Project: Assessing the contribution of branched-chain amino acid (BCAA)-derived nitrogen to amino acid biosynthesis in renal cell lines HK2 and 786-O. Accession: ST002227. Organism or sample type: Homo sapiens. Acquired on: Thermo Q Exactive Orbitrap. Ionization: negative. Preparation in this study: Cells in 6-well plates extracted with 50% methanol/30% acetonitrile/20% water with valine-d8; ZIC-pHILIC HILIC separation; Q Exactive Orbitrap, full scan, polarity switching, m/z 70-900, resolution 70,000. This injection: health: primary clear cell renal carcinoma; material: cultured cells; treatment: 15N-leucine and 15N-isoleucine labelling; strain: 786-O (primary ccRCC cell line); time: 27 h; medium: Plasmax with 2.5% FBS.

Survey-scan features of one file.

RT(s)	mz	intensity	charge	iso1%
4	91.022	2.2e6	-	-
20	157.123	1.0e6	-	-
22	87.045	1.5e6	-	-
24	94.980	4.1e6	-	-
35	94.980	4.1e6	-	-
36	172.957	2.4e6	-	-
36	157.123	9.4e5	-	-
42	93.034	2.0e6	-	-
44	115.076	2.1e6	-	-
51	157.123	1.0e6	-	-
53	93.034	1.9e6	-	-
58	94.980	4.3e6	-	-
58	172.957	2.5e6	-	-
63	172.957	2.6e6	-	-
63	91.022	2.4e6	-	-
64	93.034	2.0e6	-	-
68	157.123	9.4e5	-	-
77	172.957	2.7e6	-	-
80	93.034	2.1e6	-	-
82	473.281	1.5e7	1	28
82	535.282	1.1e6	1	33
84	265.147	4.2e6	1	13
84	747.517	9.0e5	-	-
85	283.263	1.7e6	1	19
85	655.421	1.2e6	1	44
86	255.232	2.8e6	1	18
86	748.527	1.3e6	1	49
86	742.538	1.2e6	1	45
86	722.512	1.2e6	1	44
86	746.512	1.1e6	-	-
89	388.155	7.4e6	1	25
89	293.175	1.6e6	1	18
89	404.149	1.0e6	1	29
90	157.123	1.3e6	-	-
90	343.170	1.0e6	1	24
92	239.059	9.0e5	-	-
93	395.243	7.4e6	1	23
93	205.159	2.5e6	1	15
93	393.228	1.3e6	1	25
94	91.022	2.6e6	-	-
